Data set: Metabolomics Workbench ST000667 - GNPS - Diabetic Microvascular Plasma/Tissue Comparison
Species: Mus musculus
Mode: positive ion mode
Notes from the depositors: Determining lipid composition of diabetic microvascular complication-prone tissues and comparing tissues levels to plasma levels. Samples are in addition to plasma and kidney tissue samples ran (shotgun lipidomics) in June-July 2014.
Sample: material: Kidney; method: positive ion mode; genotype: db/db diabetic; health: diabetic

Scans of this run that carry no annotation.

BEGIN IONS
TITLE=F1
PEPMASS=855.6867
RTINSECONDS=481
59.0628 1
672.6216 12
796.6121 16
852.9316 1
855.6874 100
END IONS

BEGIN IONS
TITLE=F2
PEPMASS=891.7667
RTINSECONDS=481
184.0734 16
809.6476 6
833.7098 100
874.6340 5
891.7792 10
END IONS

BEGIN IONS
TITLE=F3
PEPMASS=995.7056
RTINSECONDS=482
184.0730 10
575.4990 4
801.6818 100
995.7113 28
END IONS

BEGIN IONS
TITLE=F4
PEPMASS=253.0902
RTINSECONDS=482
59.0634 38
116.9684 72
134.9783 4
195.0360 100
253.0898 11
END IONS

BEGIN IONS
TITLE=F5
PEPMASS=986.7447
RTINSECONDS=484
262.2568 5
355.0690 5
372.1024 7
429.0963 6
430.0894 4
449.1285 6
626.6347 10
644.6401 41
662.6298 10
792.5597 8
792.5948 6
792.6304 13
806.6709 19
806.6967 16
884.6494 6
968.7291 41
968.7614 17
986.7360 100
END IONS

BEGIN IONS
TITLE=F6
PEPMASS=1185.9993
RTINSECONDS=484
591.4940 45
615.5565 5
616.5584 6
617.5103 100
682.6553 4
END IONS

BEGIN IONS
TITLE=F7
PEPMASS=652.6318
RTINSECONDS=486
59.0634 10
263.2331 3
264.2658 5
265.2706 2
283.2768 5
337.2653 4
355.2806 8
379.2852 15
381.3022 5
407.3156 3
575.5029 11
576.5597 3
603.5256 2
617.2636 2
617.6320 7
634.6121 17
650.4728 3
652.6338 100
END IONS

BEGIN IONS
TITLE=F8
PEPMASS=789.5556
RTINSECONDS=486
116.9693 5
184.0762 23
195.0366 100
604.5253 4
604.5416 8
648.4872 10
648.5941 7
771.6580 4
789.5489 30
END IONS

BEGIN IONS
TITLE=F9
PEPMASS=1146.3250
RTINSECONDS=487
221.0841 1
266.9992 1
281.0520 5
297.0818 1
299.0622 1
341.0182 4
355.0699 20
359.0290 1
371.1011 21
415.0370 1
429.0886 17
445.1191 15
503.1046 7
519.1359 3
577.1243 1
1095.2515 2
1111.2812 19
1146.3202 100
END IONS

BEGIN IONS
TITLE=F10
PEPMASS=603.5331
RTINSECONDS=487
135.1191 1
189.1287 1
199.1409 1
203.1782 1
251.2557 1
262.2542 10
263.2584 9
265.2585 2
269.2238 1
280.2660 1
287.2372 6
339.2908 1
341.3654 1
361.2719 2
363.2974 1
585.5630 2
585.5847 4
603.5315 100
END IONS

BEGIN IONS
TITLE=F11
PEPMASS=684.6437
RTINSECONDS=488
207.0322 6
221.0856 17
267.0001 11
281.0541 13
282.2796 10
285.0083 4
324.9860 6
341.0188 54
341.3136 6
355.0684 40
359.0269 12
384.3839 4
400.9832 10
429.0890 96
489.0538 5
648.6317 9
666.6418 55
684.6493 100
END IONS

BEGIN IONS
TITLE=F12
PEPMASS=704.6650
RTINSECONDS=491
59.0619 10
184.0750 26
185.0807 8
563.5883 2
704.6582 100
END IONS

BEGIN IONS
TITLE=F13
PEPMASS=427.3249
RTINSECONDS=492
93.0699 2
118.9221 9
136.9357 10
162.9454 3
184.0736 19
222.0190 12
264.2643 17
418.3178 8
427.3302 100
END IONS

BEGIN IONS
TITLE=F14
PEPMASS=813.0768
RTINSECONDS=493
125.0034 5
184.0763 27
607.5596 11
627.5271 100
627.5500 12
632.6218 32
650.6438 12
794.6697 19
END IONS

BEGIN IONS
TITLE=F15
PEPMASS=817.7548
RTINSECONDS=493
125.0009 4
184.0742 100
185.0773 44
186.0786 17
799.6939 12
815.0760 7
END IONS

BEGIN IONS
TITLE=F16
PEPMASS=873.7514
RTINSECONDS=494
184.0741 18
815.6966 100
873.7510 13
END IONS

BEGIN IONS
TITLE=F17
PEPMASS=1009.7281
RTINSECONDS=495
184.0737 13
815.6982 100
1009.7256 20
END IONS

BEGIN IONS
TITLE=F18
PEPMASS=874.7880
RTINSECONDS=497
184.0739 16
815.6973 8
816.7020 100
END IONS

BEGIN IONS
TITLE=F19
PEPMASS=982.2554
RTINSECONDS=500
223.0639 1
266.9991 2
281.0517 4
297.0829 2
299.0618 2
341.0179 5
355.0699 21
359.0306 1
371.1008 24
429.0878 10
445.1195 16
503.1069 2
519.1379 3
982.2566 100
END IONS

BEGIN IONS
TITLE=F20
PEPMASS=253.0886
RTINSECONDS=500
59.0632 38
116.9686 71
134.9780 5
195.0359 100
253.0907 14
END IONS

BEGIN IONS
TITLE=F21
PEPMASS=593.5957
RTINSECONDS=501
59.0636 23
195.0392 4
309.3127 2
309.3273 5
310.3130 12
327.3311 3
334.3556 3
576.5665 2
593.5930 100
END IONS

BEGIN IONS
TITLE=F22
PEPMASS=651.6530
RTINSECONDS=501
59.0635 10
128.9559 1
264.2682 3
265.2665 5
616.5819 2
633.6222 7
633.6472 3
634.5788 4
634.6086 11
634.6464 4
634.6639 2
651.6486 100
END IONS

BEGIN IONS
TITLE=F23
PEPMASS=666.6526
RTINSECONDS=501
289.2476 5
290.2519 6
341.3044 19
342.3093 38
343.3117 19
363.2918 11
364.2928 24
365.2951 17
369.3025 14
393.3002 11
395.3150 6
575.5057 15
629.5139 5
630.5974 10
631.5547 100
648.6262 40
649.5668 59
666.6444 76
END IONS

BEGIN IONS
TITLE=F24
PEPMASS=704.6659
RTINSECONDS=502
59.0630 11
184.0708 6
185.0764 1
260.2372 1
407.3188 2
599.5065 4
628.5913 6
646.6086 1
687.5630 2
687.6575 1
704.6586 100
END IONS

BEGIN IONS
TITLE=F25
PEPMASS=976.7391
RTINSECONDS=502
184.0725 7
195.0369 7
652.6656 4
782.5491 6
782.5755 11
834.6815 7
916.6538 18
916.6971 15
916.7551 5
918.6939 100
959.7823 16
976.7388 27
END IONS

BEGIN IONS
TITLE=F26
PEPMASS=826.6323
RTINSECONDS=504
197.0809 27
237.1110 3
791.5898 10
809.6047 61
826.6330 100
END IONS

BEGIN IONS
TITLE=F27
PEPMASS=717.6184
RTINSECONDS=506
195.0378 46
283.2515 25
416.3368 41
576.5092 61
602.5081 49
699.6608 100
700.5903 93
717.6235 41
END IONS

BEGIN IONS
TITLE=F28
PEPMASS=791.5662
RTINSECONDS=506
116.9678 8
195.0356 100
606.5549 33
650.5135 9
791.5571 90
END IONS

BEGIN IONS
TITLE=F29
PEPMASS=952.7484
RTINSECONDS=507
184.0737 8
758.5713 8
892.6299 5
894.6920 100
932.6525 5
952.7368 46
END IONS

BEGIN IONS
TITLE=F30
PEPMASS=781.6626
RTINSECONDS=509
59.0627 6
182.0779 3
183.0693 4
184.0769 6
222.1109 2
405.3171 6
598.4862 5
619.5238 11
661.5039 7
666.6379 4
719.4745 6
721.4691 5
721.5374 36
721.5676 29
721.6099 4
721.6510 4
746.6398 7
781.6578 100
END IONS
